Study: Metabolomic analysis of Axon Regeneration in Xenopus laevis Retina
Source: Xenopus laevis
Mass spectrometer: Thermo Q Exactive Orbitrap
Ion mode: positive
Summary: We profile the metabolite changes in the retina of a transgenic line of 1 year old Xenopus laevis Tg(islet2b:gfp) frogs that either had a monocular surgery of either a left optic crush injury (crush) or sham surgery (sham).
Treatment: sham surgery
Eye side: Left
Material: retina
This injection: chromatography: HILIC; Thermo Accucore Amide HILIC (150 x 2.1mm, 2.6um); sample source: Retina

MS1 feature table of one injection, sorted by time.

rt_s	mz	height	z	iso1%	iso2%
56	321.241	2.0e5	-	-	-
56	457.349	1.9e5	-	-	-
56	174.148	1.9e5	-	-	-
56	708.509	1.9e5	-	-	-
56	742.448	1.9e5	-	-	-
56	600.466	1.9e5	-	-	-
56	294.278	1.9e5	-	-	-
56	228.195	1.9e5	-	-	-
56	607.380	1.8e5	-	-	-
56	352.305	1.8e5	-	-	-
56	417.260	1.8e5	-	-	-
56	355.281	1.8e5	-	-	-
56	444.307	1.7e5	-	-	-
56	658.508	1.7e5	-	-	-
56	400.305	1.7e5	-	-	-
56	114.066	1.7e5	-	-	-
56	807.403	1.7e5	-	-	-
56	533.364	1.7e5	-	-	-
56	117.102	1.7e5	-	-	-
56	401.221	1.7e5	-	-	-
56	328.320	1.7e5	-	-	-
56	417.252	1.7e5	-	-	-
56	206.078	1.6e5	-	-	-
56	158.964	1.6e5	-	-	-
56	123.971	1.6e5	-	-	-
56	545.328	1.6e5	-	-	-
56	495.089	1.6e5	-	-	-
56	226.951	1.6e5	-	-	-
56	303.141	1.5e5	-	-	-
56	391.192	1.5e5	-	-	-
56	130.159	1.5e5	-	-	-
56	155.154	1.5e5	-	-	-
56	457.276	1.5e5	-	-	-
56	316.320	1.5e5	-	-	-
56	347.167	1.4e5	-	-	-
56	434.265	1.4e5	-	-	-
56	619.437	1.4e5	-	-	-
56	286.273	1.4e5	-	-	-
56	721.504	1.4e5	1	57	-
56	165.048	1.4e5	-	-	-
56	591.405	1.4e5	-	-	-
56	611.354	1.3e5	-	-	-
60	437.192	1.4e6	1	26	-
60	263.088	1.3e6	1	21	-
60	305.156	1.2e6	1	13	-
60	360.361	1.2e6	1	26	-
60	261.130	1.1e6	-	-	-
60	233.201	1.0e6	-	-	-
60	318.291	9.0e5	1	20	30
60	353.144	8.8e5	1	28	-
60	349.182	8.5e5	-	-	-
60	144.982	7.7e5	-	-	-
60	118.086	7.6e5	-	-	-
60	443.333	7.1e5	-	-	-
60	301.215	7.0e5	-	-	-
60	132.003	6.9e5	-	-	-
60	337.145	6.8e5	-	-	-
60	365.156	6.7e5	1	15	-
60	346.309	6.5e5	1	23	-
60	299.120	6.4e5	-	-	-
60	414.214	6.2e5	-	-	-
60	179.063	5.9e5	-	-	-
60	119.118	5.7e5	-	-	-
60	321.130	5.5e5	-	-	-
60	487.359	5.5e5	-	-	-
60	393.208	5.4e5	-	-	-
60	597.338	5.3e5	1	34	-
60	132.102	5.3e5	-	-	-
60	415.302	5.2e5	-	-	-
60	296.294	5.2e5	-	-	-
60	228.268	5.2e5	-	-	-
60	277.113	5.1e5	-	-	-
60	301.074	5.0e5	-	-	-
60	553.312	5.0e5	1	35	-
60	409.182	5.0e5	-	-	-
60	318.278	4.7e5	-	-	-
60	459.328	4.6e5	-	-	-
60	208.117	4.6e5	-	-	-
60	153.138	4.6e5	-	-	-
60	203.175	4.6e5	-	-	-
60	449.286	4.6e5	-	-	-
60	631.299	4.6e5	-	-	-
60	228.101	4.3e5	-	-	-
60	270.278	4.3e5	-	-	-
60	399.307	4.3e5	-	-	-
60	453.208	4.3e5	-	-	-
60	527.273	4.3e5	-	-	-
60	399.249	4.2e5	-	-	-
60	312.289	4.2e5	-	-	-
60	429.317	4.2e5	-	-	-
60	118.123	4.1e5	-	-	-
60	141.138	4.1e5	-	-	-
60	219.094	4.1e5	-	-	-
60	220.090	4.0e5	-	-	-
60	125.107	3.9e5	-	-	-
60	344.227	3.9e5	1	23	-
60	116.107	3.9e5	-	-	-
60	479.358	3.8e5	1	31	-
60	173.107	3.7e5	-	-	-
60	277.104	3.6e5	-	-	-
60	140.068	3.6e5	-	-	-
60	139.123	3.5e5	-	-	-
60	342.101	3.5e5	-	-	-
60	326.377	3.5e5	-	-	-
60	146.980	3.5e5	-	-	-
60	314.304	3.4e5	-	-	-
60	543.247	3.3e5	-	-	-
60	547.359	3.3e5	-	-	-
60	401.286	3.2e5	-	-	-
60	685.390	3.2e5	-	-	-
60	445.312	3.2e5	-	-	-
60	421.231	3.2e5	-	-	-
60	497.234	3.0e5	-	-	-
60	503.333	3.0e5	-	-	-
60	581.364	3.0e5	-	-	-
60	371.276	3.0e5	-	-	-
60	531.385	2.9e5	-	-	-
60	90.977	2.9e5	-	-	-
60	437.234	2.9e5	-	-	-
60	300.201	2.9e5	-	-	-
60	477.342	2.8e5	-	-	-
60	571.299	2.8e5	-	-	-
60	431.246	2.7e5	-	-	-
60	405.260	2.7e5	-	-	-
60	242.283	2.6e5	-	-	-
60	155.144	2.4e5	-	-	-
60	461.347	2.4e5	-	-	-
60	659.581	2.4e5	-	-	-
60	517.370	2.4e5	-	-	-
60	519.328	2.3e5	-	-	-
60	439.221	2.3e5	-	-	-
60	591.385	2.3e5	-	-	-
60	503.354	2.3e5	-	-	-
60	313.320	2.2e5	-	-	-
60	385.291	2.2e5	-	-	-
60	366.291	2.1e5	-	-	-
60	371.091	2.1e5	-	-	-
60	158.154	2.1e5	-	-	-
60	268.211	2.1e5	-	-	-
60	575.411	2.1e5	-	-	-
60	489.317	2.0e5	-	-	-
60	465.260	2.0e5	-	-	-
60	533.343	2.0e5	-	-	-
60	299.305	2.0e5	-	-	-
60	338.260	2.0e5	-	-	-
60	331.208	1.9e5	-	-	-
60	121.974	1.9e5	-	-	-
60	302.283	1.9e5	-	-	-
60	577.370	1.9e5	-	-	-
60	475.302	1.9e5	-	-	-
60	195.122	1.9e5	-	-	-
60	527.310	1.8e5	-	-	-
60	635.411	1.8e5	-	-	-
60	505.312	1.8e5	-	-	-
60	410.346	1.8e5	-	-	-
60	186.185	1.7e5	-	-	-
60	271.274	1.7e5	-	-	-
60	454.372	1.7e5	-	-	-
60	461.286	1.7e5	-	-	-
60	589.270	1.7e5	-	-	-
60	394.352	1.7e5	-	-	-
60	541.260	1.7e5	-	-	-
60	327.072	1.6e5	-	-	-
60	111.092	1.6e5	-	-	-
60	481.260	1.6e5	-	-	-
60	430.374	1.6e5	-	-	-
60	251.185	1.6e5	-	-	-
60	642.367	1.6e5	-	-	-
60	659.351	1.6e5	-	-	-
60	494.315	1.6e5	-	-	-
60	270.315	1.6e5	-	-	-
60	368.424	1.6e5	-	-	-
60	415.210	1.5e5	-	-	-
60	299.200	1.5e5	-	-	-
60	240.966	1.5e5	-	-	-
60	431.276	1.5e5	-	-	-
60	114.128	1.4e5	-	-	-
60	252.143	1.4e5	-	-	-
60	396.331	1.4e5	-	-	-
60	231.127	1.4e5	-	-	-
60	669.416	1.3e5	-	-	-
60	91.054	1.3e5	-	-	-
60	401.221	1.3e5	-	-	-
60	366.320	1.3e5	-	-	-
60	538.342	1.3e5	-	-	-
60	324.150	1.3e5	-	-	-
60	164.040	1.2e5	-	-	-
60	206.102	1.2e5	-	-	-
60	317.048	1.2e5	-	-	-
60	195.149	1.2e5	-	-	-
60	122.096	1.2e5	-	-	-
60	126.091	1.2e5	-	-	-
60	621.395	1.2e5	-	-	-
60	312.361	1.2e5	-	-	-
63	83.061	1.1e6	-	-	-
63	121.016	2.1e5	-	-	-
63	95.061	1.5e5	-	-	-
65	88.112	1.1e6	-	-	-
65	123.055	9.9e5	-	-	-
65	388.253	5.7e5	-	-	-
65	576.408	5.2e5	1	33	-
65	195.122	4.8e5	-	-	-
65	610.370	4.6e5	1	36	20
65	212.149	4.6e5	-	-	-
65	620.434	4.5e5	1	37	-
65	526.429	4.2e5	1	25	-
65	432.278	4.2e5	-	-	-
65	233.078	4.0e5	-	-	-
65	532.382	3.9e5	-	-	-
65	488.356	3.8e5	-	-	-
65	256.175	3.7e5	-	-	-
65	476.305	3.6e5	-	-	-
65	654.396	3.4e5	-	-	-
65	498.398	3.0e5	1	26	-
65	556.440	2.7e5	1	33	-
65	664.460	2.7e5	1	28	-
65	123.079	2.6e5	-	-	-
65	615.325	2.6e5	-	-	-
65	81.045	2.5e5	-	-	-
65	196.205	2.5e5	-	-	-
65	614.482	2.4e5	1	30	-
65	528.409	2.3e5	-	-	-
65	698.421	2.3e5	1	43	-
65	173.078	2.2e5	-	-	-
65	440.357	2.1e5	-	-	-
65	698.533	2.1e5	-	-	-
65	220.079	1.9e5	-	-	-
65	708.487	1.7e5	-	-	-
65	658.508	1.7e5	-	-	-
65	586.451	1.6e5	-	-	-
65	100.112	1.5e5	-	-	-
65	572.435	1.3e5	-	-	-
65	616.461	1.3e5	-	-	-
65	600.466	1.2e5	-	-	-
70	134.079	6.2e5	-	-	-
70	454.169	5.8e5	-	-	-
70	284.323	3.3e5	-	-	-
70	327.072	2.7e5	-	-	-
70	547.380	2.6e5	-	-	-
70	366.320	2.4e5	-	-	-
70	251.185	2.2e5	-	-	-
70	568.341	2.1e5	-	-	-
70	460.253	2.0e5	-	-	-
70	104.992	2.0e5	-	-	-
70	278.116	1.9e5	-	-	-
70	226.951	1.9e5	-	-	-
70	236.053	1.8e5	-	-	-
70	144.138	1.7e5	-	-	-
70	302.219	1.7e5	-	-	-
70	158.964	1.5e5	-	-	-
70	721.505	1.4e5	-	-	-
70	355.281	1.3e5	-	-	-
70	155.117	1.3e5	-	-	-
70	299.200	1.2e5	-	-	-
72	156.042	1.8e5	-	-	-
72	328.320	1.5e5	-	-	-
72	120.081	1.2e5	-	-	-
73	349.182	1.4e6	1	17	-
73	553.312	1.3e6	1	31	-
73	460.268	1.3e6	1	31	-
73	346.309	1.2e6	1	25	-
73	597.338	1.2e6	1	33	-
73	587.273	1.1e6	1	25	33
73	300.201	1.1e6	-	-	-
73	393.208	1.1e6	1	15	-
73	132.003	1.1e6	-	-	-
73	631.299	9.8e5	1	42	49
73	344.227	9.7e5	1	18	-
73	493.312	9.6e5	1	29	-
73	342.101	9.5e5	1	21	-
73	409.182	9.3e5	1	19	-
73	429.371	9.3e5	1	32	-
73	118.086	9.2e5	-	-	-
73	641.364	9.2e5	1	40	-
73	421.316	9.0e5	1	28	-
73	527.273	8.9e5	1	27	25
73	318.278	8.9e5	1	21	-
73	537.338	8.8e5	1	36	-
73	144.982	8.8e5	-	-	-
73	296.294	8.7e5	-	-	-
73	228.268	8.6e5	1	20	-
73	337.145	8.4e5	1	27	-
73	509.286	8.3e5	1	30	-
73	449.286	8.1e5	1	36	-
73	301.215	8.0e5	-	-	-
73	675.325	8.0e5	1	47	35
73	487.359	7.8e5	-	-	-
73	473.263	7.7e5	1	28	-
73	299.120	7.6e5	-	-	-
73	179.063	7.5e5	-	-	-
73	443.333	7.3e5	1	24	-
73	277.113	7.3e5	-	-	-
73	685.390	7.2e5	1	42	-
73	314.304	7.1e5	-	-	-
73	270.278	7.1e5	-	-	-
73	488.356	7.1e5	1	37	-
73	388.253	7.0e5	-	-	-
73	483.247	6.9e5	1	25	31
73	119.118	6.9e5	-	-	-
73	208.117	6.9e5	-	-	-
73	438.377	6.9e5	-	-	-
73	581.364	6.8e5	1	28	-
73	532.382	6.8e5	1	43	-
73	312.289	6.8e5	-	-	-
73	326.377	6.8e5	-	-	-
73	220.090	6.8e5	-	-	-
73	543.247	6.7e5	1	38	-
73	146.018	6.7e5	-	-	-
73	576.408	6.7e5	1	41	-
73	125.107	6.7e5	-	-	-
73	228.101	6.5e5	-	-	-
73	459.328	6.4e5	-	-	-
73	453.208	6.4e5	-	-	-
73	437.234	6.4e5	-	-	-
73	432.279	6.3e5	1	22	-
73	610.370	6.3e5	1	31	25
73	132.102	6.3e5	-	-	-
73	141.138	6.3e5	-	-	-
73	273.166	6.2e5	-	-	-
73	118.123	6.1e5	-	-	-
73	620.435	6.1e5	1	46	-
73	522.318	6.1e5	1	22	36
73	207.075	5.9e5	-	-	-
73	429.317	5.9e5	-	-	-
73	719.351	5.8e5	1	47	39
73	473.343	5.8e5	-	-	-
73	153.138	5.8e5	-	-	-
73	547.359	5.7e5	1	39	-
73	233.078	5.5e5	-	-	-
73	483.164	5.4e5	-	-	-
73	479.358	5.4e5	-	-	-
73	399.249	5.4e5	1	30	-
73	615.325	5.2e5	1	31	31
73	371.091	5.2e5	-	-	-
73	220.079	5.2e5	-	-	-
73	195.122	5.1e5	-	-	-
73	477.342	5.1e5	-	-	-
73	654.396	5.1e5	1	34	28
73	497.234	5.0e5	-	-	-
73	531.385	5.0e5	-	-	-
73	399.307	5.0e5	-	-	-
73	139.123	4.9e5	-	-	-
73	268.211	4.8e5	-	-	-
73	526.430	4.7e5	1	35	-
73	313.320	4.7e5	-	-	-
73	301.074	4.7e5	-	-	-
73	385.291	4.7e5	-	-	-
73	434.311	4.6e5	-	-	-
73	173.107	4.5e5	-	-	-
73	401.286	4.5e5	-	-	-
73	591.385	4.5e5	1	35	-
73	116.107	4.5e5	-	-	-
73	503.333	4.4e5	-	-	-
73	519.328	4.4e5	-	-	-
73	271.274	4.4e5	-	-	-
73	635.411	4.4e5	-	-	-
73	421.231	4.3e5	-	-	-
73	625.390	4.3e5	1	42	-
73	664.461	4.3e5	1	32	-
73	516.294	4.2e5	1	52	-
73	242.283	4.2e5	-	-	-
73	659.351	4.2e5	-	-	-
73	445.312	4.2e5	-	-	-
73	90.977	4.1e5	-	-	-
73	498.398	4.1e5	-	-	-
73	121.974	4.1e5	-	-	-
73	146.980	4.1e5	-	-	-
73	324.150	4.1e5	-	-	-
73	481.260	4.0e5	-	-	-
73	512.414	4.0e5	-	-	-
73	465.260	4.0e5	-	-	-
73	540.424	4.0e5	-	-	-
73	541.260	3.9e5	-	-	-
73	503.354	3.9e5	-	-	-
73	499.221	3.8e5	-	-	-
73	330.314	3.7e5	-	-	-
73	461.347	3.7e5	-	-	-
73	219.094	3.6e5	-	-	-
73	475.302	3.6e5	-	-	-
73	158.154	3.5e5	-	-	-
73	349.273	3.5e5	-	-	-
73	698.422	3.5e5	1	47	41
73	270.315	3.5e5	-	-	-
73	763.377	3.5e5	-	-	-
73	338.260	3.5e5	-	-	-
73	528.409	3.5e5	-	-	-
73	368.424	3.5e5	-	-	-
73	556.440	3.4e5	-	-	-
73	155.144	3.4e5	-	-	-
73	570.456	3.4e5	1	40	-
73	461.286	3.4e5	-	-	-
73	285.289	3.4e5	-	-	-
73	575.411	3.4e5	-	-	-
73	285.327	3.4e5	-	-	-
73	518.309	3.3e5	-	-	-
73	439.221	3.3e5	-	-	-
73	468.388	3.3e5	-	-	-
73	563.354	3.3e5	-	-	-
73	405.260	3.3e5	-	-	-
73	708.487	3.2e5	1	40	-
